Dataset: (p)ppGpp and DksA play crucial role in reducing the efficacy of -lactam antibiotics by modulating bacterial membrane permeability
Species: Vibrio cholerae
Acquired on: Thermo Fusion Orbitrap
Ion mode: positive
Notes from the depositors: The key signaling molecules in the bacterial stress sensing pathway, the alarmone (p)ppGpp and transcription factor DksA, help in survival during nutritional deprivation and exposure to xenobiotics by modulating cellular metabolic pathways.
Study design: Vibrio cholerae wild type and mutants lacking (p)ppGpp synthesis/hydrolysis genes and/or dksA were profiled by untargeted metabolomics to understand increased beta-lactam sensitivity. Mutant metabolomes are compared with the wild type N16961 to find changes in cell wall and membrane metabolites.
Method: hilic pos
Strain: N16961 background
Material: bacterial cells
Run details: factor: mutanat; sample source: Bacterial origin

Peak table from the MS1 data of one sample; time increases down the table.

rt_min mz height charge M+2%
1.67 312.0959 1.1e4 - -
1.67 895.0030 1.0e4 - -
1.67 127.0503 9.9e3 - -
1.67 570.9928 7.3e3 - -
1.67 564.3381 6.4e3 - -
1.67 402.2126 6.0e3 - -
1.67 202.1802 5.6e3 - -
1.70 358.9799 6.1e4 - -
1.70 360.9771 3.9e4 - -
1.70 730.9989 9.4e3 - -
1.73 94.0322 1.2e4 - -
1.73 251.1503 1.1e4 - -
1.73 362.3265 9.2e3 - -
1.73 304.3122 7.3e3 - -
1.73 360.2019 6.4e3 - -
1.73 127.0866 5.3e3 - -
1.76 504.3482 2.4e4 - -
1.76 278.1857 8.0e3 - -
1.76 250.1286 6.8e3 - -
1.76 989.5468 5.9e3 - -
1.76 196.1445 5.3e3 - -
1.76 334.2952 4.9e3 - -
1.76 158.9811 4.8e3 - -
1.79 150.0550 3.6e4 - -
1.79 287.2091 2.5e4 2 -
1.79 256.2635 4.8e3 - -
1.82 356.2545 2.2e4 1 -
1.82 176.0918 1.9e4 - -
1.82 722.0161 1.6e4 - -
1.82 343.2956 1.3e4 - -
1.82 483.0202 1.1e4 1 -
1.82 90.0551 1.1e4 - -
1.82 680.9933 7.0e3 - -
1.82 496.3044 6.2e3 - -
1.82 625.9933 6.2e3 - -
1.82 466.9835 5.7e3 - -
1.82 286.3105 5.2e3 - -
1.82 676.9993 5.1e3 - -
1.82 297.2173 4.9e3 - -
1.85 565.3615 2.9e4 1 31
1.85 258.1813 2.1e4 - -
1.85 264.1078 1.7e4 - -
1.85 158.0812 1.1e4 - -
1.85 758.2222 6.9e3 - -
1.85 505.3519 6.4e3 - -
1.85 100.0758 4.5e3 - -
1.88 349.5136 9.8e3 - -
1.88 148.0969 6.6e3 - -
1.88 95.0241 5.4e3 - -
1.88 154.0863 5.2e3 - -
1.88 409.9859 4.7e3 - -
1.90 724.5298 2.9e4 - -
1.90 170.0812 2.7e4 - -
1.90 885.5367 1.9e4 - -
1.90 887.5339 1.2e4 - -
1.90 214.1550 1.1e4 - -
1.90 880.5443 1.1e4 - -
1.90 243.1704 9.2e3 - -
1.90 336.5679 8.6e3 - -
1.90 220.2165 5.7e3 - -
1.93 725.5289 2.4e4 - -
1.93 714.0296 1.5e4 - -
1.93 720.5360 1.1e4 - -
1.93 456.5187 7.8e3 - -
1.93 232.2271 7.2e3 - -
1.93 145.0972 6.9e3 - -
1.93 309.9707 5.4e3 - -
1.96 246.0972 2.1e4 - -
1.96 560.5280 1.6e4 - -
1.96 184.1696 1.5e4 - -
1.96 303.9794 1.3e4 - -
1.96 91.9665 1.0e4 - -
1.96 348.5151 8.7e3 - -
1.96 228.1707 6.4e3 - -
1.96 415.9770 5.1e3 - -
1.99 563.5235 4.6e4 - -
1.99 561.5266 3.0e4 - -
1.99 616.5273 9.7e3 - -
1.99 128.0707 7.7e3 - -
1.99 926.0785 6.7e3 - -
1.99 886.0359 6.2e3 - -
1.99 560.0486 5.5e3 - -
2.02 728.0052 3.3e4 - -
2.02 741.9843 2.5e4 - -
2.02 139.0503 1.8e4 - -
2.02 362.9739 1.7e4 - -
2.02 356.9826 1.7e4 - -
2.02 121.0397 1.1e4 - -
2.02 161.0921 9.0e3 - -
2.02 517.9896 8.1e3 - -
2.02 163.1230 8.0e3 - -
2.02 719.5383 7.9e3 - -
2.02 192.1747 6.6e3 - -
2.02 345.0028 5.8e3 - -
2.02 981.5778 4.9e3 - -
2.05 480.3085 7.1e4 1 -
2.05 722.5329 3.5e4 - -
2.05 723.5318 3.2e4 - -
2.05 721.5342 2.2e4 - -
2.05 875.5717 1.8e4 - -
2.05 434.7804 1.0e4 - -
2.05 413.9801 8.6e3 - -
2.05 581.5583 5.0e3 - -
2.05 554.5384 4.8e3 - -
2.05 118.0863 4.7e3 - -
2.08 883.5401 2.5e4 - -
2.08 305.9764 2.0e4 - -
2.08 307.9735 1.6e4 - -
2.08 526.5575 1.4e4 - -
2.08 727.5256 9.9e3 - -
2.08 618.5237 8.6e3 - -
2.08 868.0827 8.5e3 - -
2.08 403.5153 7.8e3 - -
2.08 562.3436 7.4e3 - -
2.08 724.5106 7.4e3 - -
2.08 396.0457 7.2e3 - -
2.08 540.3306 6.6e3 - -
2.08 708.0357 6.6e3 - -
2.08 716.1348 6.1e3 - -
2.08 663.0580 6.1e3 - -
2.08 682.9900 5.9e3 - -
2.08 794.5678 5.1e3 - -
2.08 235.1190 4.5e3 - -
2.11 564.5220 3.6e4 - -
2.11 882.5416 2.1e4 - -
2.11 874.5731 1.9e4 - -
2.11 242.5096 1.1e4 - -
2.11 474.2911 8.0e3 - -
2.11 521.9837 7.5e3 - -
2.11 678.9966 6.1e3 - -
2.11 402.5168 6.0e3 - -
2.11 878.5672 5.0e3 - -
2.13 878.0679 2.8e4 - -
2.13 884.5383 2.6e4 - -
2.13 873.5747 1.9e4 - -
2.13 711.5685 1.8e4 - -
2.13 872.5756 1.6e4 - -
2.13 876.5699 1.5e4 - -
2.13 559.5295 7.4e3 - -
2.13 584.3567 7.2e3 - -
2.13 518.3175 5.9e3 - -
2.13 657.0672 5.5e3 - -
2.16 984.0745 1.5e4 - -
2.16 601.0692 1.5e4 - -
2.16 871.5766 1.3e4 - -
2.16 578.5618 7.9e3 - -
2.16 606.3698 7.2e3 - -
2.16 929.0737 6.5e3 - -
2.16 507.0455 6.0e3 - -
2.16 685.5678 5.7e3 - -
2.16 496.0612 5.5e3 - -
2.16 143.0816 5.3e3 - -
2.16 724.0484 4.8e3 - -
2.16 980.5793 4.7e3 - -
2.19 562.5250 4.1e4 - -
2.19 474.5525 3.1e4 - -
2.19 242.1751 2.3e4 - -
2.19 498.0579 2.2e4 - -
2.19 551.5600 1.7e4 - -
2.19 666.0544 1.5e4 - -
2.19 977.0856 1.2e4 - -
2.19 368.5461 1.2e4 - -
2.19 710.5708 9.8e3 - -
2.19 197.9728 9.6e3 - -
2.19 284.0471 8.8e3 - -
2.19 411.9830 8.4e3 - -
2.19 605.5622 8.3e3 - -
2.19 740.5663 7.1e3 - -
2.19 455.5201 6.3e3 - -
2.19 175.1330 5.0e3 - -
2.22 603.0665 6.6e4 1 -
2.22 557.0528 3.8e4 - -
2.22 570.9167 2.9e4 - -
2.22 397.0448 2.7e4 - -
2.22 981.0790 2.7e4 1 77
2.22 130.0864 2.7e4 - -
2.22 500.0550 2.5e4 - -
2.22 367.5476 2.5e4 - -
2.22 394.0488 2.1e4 - -
2.22 584.9330 2.0e4 - -
2.22 978.0832 2.0e4 - -
2.22 869.0808 1.9e4 - -
2.22 588.9275 1.8e4 - -
2.22 881.5432 1.6e4 - -
2.22 426.2617 1.5e4 - -
2.22 524.5603 1.1e4 - -
2.22 579.5606 1.0e4 - -
2.22 108.9930 1.0e4 - -
2.22 527.5560 9.8e3 - -
2.22 927.0773 8.9e3 - -
2.22 430.0171 8.2e3 - -
2.22 818.0743 6.7e3 - -
2.22 577.5630 6.6e3 - -
2.22 251.0674 6.1e3 - -
2.22 725.0300 5.0e3 - -
2.25 471.5571 4.8e4 - -
2.25 608.0590 4.6e4 - -
2.25 549.0648 3.8e4 - -
2.25 821.0703 3.3e4 - -
2.25 337.0516 3.0e4 - -
2.25 311.5487 2.2e4 - -
2.25 312.5472 2.0e4 - -
2.25 475.5511 1.9e4 1 -
2.25 715.5625 1.5e4 - -
2.25 716.5619 1.1e4 - -
2.25 105.0902 8.3e3 - -
2.25 606.5614 7.7e3 - -
2.25 347.5165 7.2e3 - -
2.25 399.0419 6.5e3 - -
2.25 564.0225 6.1e3 - -
2.25 686.5648 6.0e3 - -
2.25 827.0616 5.6e3 - -
2.25 212.0779 5.5e3 - -
2.25 672.4092 5.2e3 - -
2.28 609.0576 6.8e4 1 43
2.28 364.5520 4.8e4 - -
2.28 344.0414 4.7e4 - -
2.28 366.5490 4.6e4 - -
2.28 450.0479 4.5e4 - -
2.28 418.5537 4.4e4 - -
2.28 392.0520 3.6e4 - -
2.28 553.5574 2.9e4 - -
2.28 470.5586 2.9e4 - -
2.28 720.0190 2.8e4 - -
2.28 554.5557 2.2e4 - -
2.28 548.0661 2.1e4 - -
2.28 879.0664 1.7e4 - -
2.28 416.5567 1.5e4 - -
2.28 555.5546 1.3e4 1 -
2.28 249.0704 1.0e4 - -
2.28 288.0411 9.8e3 - -
2.28 815.0790 9.7e3 - -
2.28 236.0380 9.4e3 - -
2.28 183.0347 9.3e3 - -
2.28 613.0519 8.8e3 - -
2.28 350.5121 8.2e3 - -
2.28 343.0417 7.8e3 - -
2.28 687.5643 6.8e3 - -
2.28 602.0678 6.6e3 - -
2.28 431.0156 5.6e3 - -
2.28 251.2047 4.6e3 - -
2.28 989.5456 4.5e3 - -
2.31 389.0565 7.6e4 - -
2.31 472.5555 5.1e4 - -
2.31 870.0798 4.8e4 - -
2.31 419.5522 4.5e4 - -
2.31 234.0409 3.5e4 - -
2.31 980.0802 2.9e4 - -
2.31 565.5206 2.7e4 1 29
2.31 341.0453 2.2e4 - -
2.31 713.5663 2.2e4 - -
2.31 552.5589 2.2e4 - -
2.31 291.0382 2.0e4 - -
2.31 90.0608 1.8e4 - -
2.31 390.0549 1.7e4 - -
2.31 310.5502 1.6e4 - -
2.31 313.5457 1.5e4 - -
2.31 469.5600 1.4e4 - -
2.31 314.5443 8.6e3 - -
2.31 198.0642 8.4e3 - -
2.31 429.0186 8.0e3 - -
2.31 343.0057 7.8e3 - -
2.31 377.0138 7.4e3 - -
2.31 484.0186 7.4e3 - -
2.34 662.0607 7.7e4 - -
2.34 232.0438 7.0e4 - -
2.34 442.0597 5.8e4 1 -
2.34 495.0629 5.6e4 - -
2.34 656.0698 5.6e4 - -
2.34 365.5505 5.5e4 - -
2.34 230.0468 5.4e4 - -
2.34 339.0486 5.0e4 - -
2.34 88.0637 4.7e4 - -
2.34 473.5540 4.4e4 - -
2.34 664.0577 4.2e4 - -
2.34 417.5553 3.6e4 - -
2.34 819.0738 3.5e4 - -
2.34 71.0372 3.4e4 - -
2.34 420.5508 3.1e4 - -
2.34 558.0516 3.0e4 - -
2.34 363.5535 2.8e4 - -
2.34 817.0768 2.6e4 - -
2.34 823.0676 2.4e4 - -
2.34 979.0817 2.3e4 - -
2.34 714.5638 2.2e4 - -
2.34 421.5494 2.0e4 - -
2.34 712.5674 1.8e4 - -
2.34 654.0735 1.7e4 - -
2.34 286.0440 1.5e4 - -
2.34 102.1278 1.3e4 - -
2.34 825.0639 1.2e4 - -
2.34 550.5619 1.1e4 - -
2.34 877.5692 9.4e3 - -
2.34 519.9865 9.1e3 - -
2.34 376.0153 8.6e3 - -
2.34 362.5550 7.6e3 - -
2.34 925.0807 7.5e3 - -
2.34 870.5788 7.0e3 - -
2.34 741.5661 7.0e3 - -
2.34 720.1719 6.2e3 - -
2.34 710.0112 5.6e3 - -
2.34 141.1638 5.0e3 - -
2.34 712.8294 4.6e3 - -
2.37 718.0220 3.2e4 - -
2.37 194.0701 2.8e4 - -
2.37 196.0671 2.6e4 - -
2.37 716.0256 2.6e4 - -
2.37 505.0482 2.3e4 - -
2.37 525.5589 1.8e4 - -
2.37 886.5360 1.7e4 - -
2.37 726.5281 1.7e4 - -
2.37 73.0343 1.4e4 - -
2.37 452.0449 1.3e4 - -
2.37 725.0497 1.2e4 - -
2.37 659.0645 1.1e4 - -
2.37 880.0646 1.1e4 - -
2.37 422.5479 9.6e3 - -
2.37 199.9699 8.6e3 - -
2.37 346.0386 8.0e3 - -
2.37 992.5424 6.7e3 - -
2.37 985.0727 6.7e3 - -
2.37 126.0374 5.0e3 - -
2.40 615.5284 9.1e3 - -
2.40 290.0025 7.9e3 - -
2.40 614.5298 6.7e3 - -
2.40 252.9732 6.4e3 - -
2.40 291.9995 5.4e3 - -
2.43 245.1860 3.5e4 - -
2.43 570.9169 2.6e4 - -
2.43 588.9273 1.9e4 - -
2.43 736.9899 1.8e4 - -
2.43 566.9224 1.5e4 - -
2.43 244.2636 8.0e3 - -
2.43 117.1387 7.9e3 - -
2.43 743.9822 7.7e3 - -
2.43 158.9811 6.5e3 - -
2.43 607.9491 6.4e3 - -
2.43 193.1084 5.2e3 - -
2.46 152.0567 4.1e4 - -
2.46 156.9840 1.7e4 - -
2.46 137.0255 1.6e4 - -
2.46 316.2231 1.5e4 - -
2.46 137.1402 1.4e4 - -
2.46 110.0350 1.4e4 - -
2.46 136.9514 1.1e4 - -
2.46 398.1308 5.7e3 - -
2.49 752.9285 7.3e4 - -
2.49 290.2690 6.5e4 1 -
2.49 750.9315 3.9e4 - -
2.49 218.1751 3.8e4 - -
2.49 758.9195 3.8e4 - -
2.49 775.8552 3.7e4 - -
2.49 215.1390 3.2e4 - -
2.49 265.1044 2.9e4 - -
2.49 777.8519 2.8e4 - -
2.49 119.0353 2.6e4 - -
2.49 773.8584 2.5e4 - -
2.49 283.0328 2.3e4 - -
2.49 760.9167 2.3e4 - -
2.49 696.5382 2.2e4 - -
2.49 796.7847 1.9e4 - -
2.49 779.8494 1.7e4 - -
2.49 738.9515 1.6e4 - -
2.49 771.8605 1.4e4 - -
2.49 794.7874 1.2e4 - -
2.49 274.0813 1.2e4 - -
2.49 216.1595 1.2e4 - -
2.49 346.2337 1.1e4 - -
2.49 206.0668 1.1e4 - -
2.49 248.2220 1.0e4 - -
2.49 354.2851 9.5e3 - -
2.49 405.1394 9.3e3 - -
2.49 817.7139 8.9e3 - -
2.49 178.0355 8.6e3 - -
2.49 327.1068 8.0e3 - -
2.49 280.0967 7.3e3 - -
2.49 355.1248 5.6e3 - -
2.49 116.0707 5.2e3 - -
2.52 266.0885 6.3e4 1 -
2.52 182.1036 5.3e4 - -
2.52 140.0019 4.1e4 - -
2.52 295.0663 3.7e4 - -
2.52 473.2649 3.6e4 - -
2.52 371.2653 3.5e4 - -
2.52 259.1288 3.1e4 - -
2.52 260.7609 3.1e4 - -
2.52 137.0262 2.7e4 - -
2.52 284.0989 2.7e4 - -
2.52 434.3125 2.6e4 - -
2.52 125.0364 2.3e4 - -
2.52 282.1197 2.2e4 - -
2.52 365.0688 2.2e4 - -
2.52 244.7870 1.7e4 - -
2.52 269.2743 1.5e4 - -
2.52 318.7195 1.4e4 - -
2.52 173.0921 1.4e4 - -
2.52 137.4731 1.4e4 - -
2.52 402.1270 1.3e4 - -
2.52 486.5533 1.1e4 - -
2.52 583.4261 1.1e4 - -
